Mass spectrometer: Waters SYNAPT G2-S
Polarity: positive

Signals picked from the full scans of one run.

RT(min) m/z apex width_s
0.38 139.988 1.8e3 11
0.38 555.297 1.7e3 9
0.38 467.244 1.6e3 8
0.38 100.957 1.6e3 7
0.38 388.254 1.6e3 6
0.38 250.177 1.6e3 10
0.38 336.326 1.5e3 10
0.38 117.102 1.5e3 5
0.38 665.395 1.5e3 9
0.38 696.436 1.5e3 8
0.38 443.267 1.4e3 8
0.38 422.292 1.4e3 7
0.38 277.154 1.4e3 4
0.38 746.525 1.4e3 8
0.38 679.407 1.4e3 6
0.38 421.314 1.3e3 5
0.38 480.801 1.3e3 9
0.38 240.232 1.2e3 13
0.38 402.356 1.2e3 10
0.38 241.068 1.1e3 12
0.38 185.139 1.1e3 7
0.38 409.345 8.6e2 6
0.38 105.070 8.3e2 12
0.38 460.194 8.2e2 5
0.38 590.424 7.9e2 7
0.38 233.081 7.8e2 21
0.40 313.152 7.7e4 7
0.40 227.200 2.5e4 9
0.40 327.167 1.8e4 7
0.40 453.166 1.4e4 8
0.40 341.304 1.3e4 8
0.40 329.126 1.2e4 7
0.40 437.193 9.2e3 8
0.40 288.289 7.2e3 7
0.40 273.160 4.2e3 7
0.40 310.310 4.2e3 8
0.40 748.539 4.0e3 7
0.40 487.323 4.0e3 6
0.40 443.297 3.9e3 6
0.40 119.086 3.9e3 7
0.40 261.130 3.8e3 8
0.40 343.141 3.6e3 7
0.40 98.961 3.5e3 11
0.40 327.201 3.2e3 7
0.40 411.360 3.2e3 8
0.40 122.964 3.0e3 17
0.40 547.330 2.9e3 8
0.40 445.366 2.8e3 8
0.40 349.183 2.7e3 10
0.40 792.565 2.7e3 7
0.40 381.297 2.7e3 6
0.40 427.356 2.6e3 8
0.40 516.242 2.6e3 7
0.40 295.194 2.6e3 8
0.40 188.648 2.5e3 7
0.40 351.131 2.4e3 6
0.40 509.367 2.4e3 7
0.40 621.416 2.3e3 6
0.40 429.371 2.1e3 6
0.40 311.293 2.0e3 9
0.40 467.356 1.9e3 7
0.40 465.341 1.9e3 8
0.40 311.166 1.9e3 6
0.40 339.198 1.8e3 6
0.40 569.312 1.7e3 6
0.40 637.304 1.6e3 7
0.40 511.382 1.6e3 5
0.40 599.323 1.5e3 10
0.40 78.034 1.4e3 4
0.40 647.409 1.4e3 6
0.40 577.390 1.4e3 6
0.40 643.349 1.3e3 9
0.40 379.304 1.3e3 6
0.40 972.717 1.3e3 10
0.40 687.374 1.3e3 6
0.40 284.294 1.2e3 15
0.40 131.930 1.2e3 10
0.40 747.527 1.2e3 7
0.40 445.311 1.2e3 5
0.40 304.303 1.1e3 4
0.40 332.192 1.1e3 6
0.40 438.265 1.1e3 5
0.40 81.070 1.1e3 10
0.40 282.279 1.0e3 13
0.40 365.154 1.0e3 5
0.40 266.172 1.0e3 6
0.40 124.965 9.6e2 16
0.40 335.168 8.0e2 6
0.40 154.990 7.7e2 15
0.40 268.263 7.6e2 6
0.41 338.341 8.9e4 9
0.41 625.464 1.2e4 7
0.41 669.489 1.1e4 7
0.41 321.315 8.5e3 9
0.41 713.515 7.6e3 7
0.41 581.437 7.5e3 7
0.41 757.541 5.4e3 7
0.41 503.303 4.1e3 9
0.41 531.349 3.9e3 6
0.41 360.323 3.5e3 9
0.41 801.568 3.4e3 7
0.41 729.490 3.2e3 7
0.41 685.464 3.1e3 9
0.41 299.294 3.0e3 5
0.41 773.516 2.7e3 7
0.41 591.353 2.6e3 7
0.41 575.375 2.6e3 6
0.41 271.263 2.4e3 5
0.41 393.209 2.3e3 11
0.41 553.391 2.2e3 9
0.41 399.271 2.2e3 8
0.41 641.439 2.2e3 9
0.41 481.260 2.1e3 6
0.41 619.403 1.9e3 6
0.41 817.541 1.9e3 6
0.41 437.234 1.9e3 7
0.41 525.286 1.9e3 9
0.41 380.224 1.8e3 8
0.41 265.252 1.8e3 10
0.41 599.433 1.7e3 7
0.41 409.182 1.4e3 8
0.41 247.242 1.4e3 11
0.41 613.340 1.3e3 5
0.41 555.409 1.3e3 5
0.41 413.376 1.3e3 7
0.41 142.098 1.2e3 6
0.41 430.385 1.2e3 9
0.41 533.363 1.2e3 5
0.41 889.620 1.1e3 6
0.41 709.469 1.1e3 5
0.41 371.717 9.8e2 7
0.41 666.448 9.4e2 5
0.41 736.590 7.5e2 4
0.43 663.452 1.4e4 10
0.43 685.434 4.4e3 10
0.43 607.389 3.3e3 10
0.43 397.382 2.2e3 9
0.43 845.593 2.0e3 7
0.43 395.366 2.0e3 9
0.43 221.138 1.7e3 9
0.43 635.378 1.5e3 5
0.43 83.085 7.2e2 6
0.45 701.408 7.6e3 11
0.45 537.410 2.4e3 8
0.45 551.326 1.4e3 7
0.45 312.325 1.2e3 7
0.45 351.201 9.7e2 11
0.45 495.265 9.3e2 7
0.47 392.155 1.1e3 7
0.47 503.148 8.8e2 21
0.47 152.102 6.3e2 26
0.47 183.160 5.7e2 8
0.47 166.096 5.1e2 6
0.48 406.171 9.7e2 12
0.48 479.274 5.6e2 9
0.54 451.175 5.0e2 6
0.54 538.398 4.5e2 13
0.54 761.565 3.8e2 11
0.55 415.272 4.7e2 6
0.57 647.460 9.7e2 11
0.57 668.617 6.0e2 8
0.57 552.503 4.8e2 7
0.57 151.012 4.1e2 6
0.57 577.518 3.3e2 4
0.59 647.455 7.1e2 17
0.59 365.205 5.9e2 16
0.59 186.923 4.4e2 7
0.59 841.290 4.3e2 7
0.59 94.065 4.1e2 26
0.60 188.919 3.7e2 10
0.60 368.426 2.7e2 7
0.62 146.999 4.8e2 14
0.62 831.677 4.3e2 17
0.62 335.124 4.1e2 10
0.62 370.353 3.8e2 21
0.62 252.906 3.1e2 10
0.64 648.462 5.7e2 22
0.64 432.279 4.2e2 12
0.67 174.077 5.4e2 18
0.67 249.183 4.9e2 10
0.67 279.157 4.5e2 8
0.67 122.986 4.5e2 15
0.67 169.088 3.9e2 14
0.69 156.132 1.2e3 15
0.69 175.098 8.0e2 15
0.69 216.124 7.1e2 27
0.69 108.056 6.0e2 19
0.69 171.124 5.3e2 14
0.69 195.141 4.9e2 9
0.69 146.071 4.7e2 11
0.69 706.584 3.6e2 12
0.71 196.155 1.4e3 14
0.71 295.192 6.7e2 12
0.71 247.167 5.0e2 11
0.71 429.088 4.7e2 8
0.71 427.304 4.7e2 10
0.71 817.666 4.7e2 13
0.71 123.077 4.1e2 15
0.71 126.066 3.9e2 6
0.71 141.069 3.5e2 16
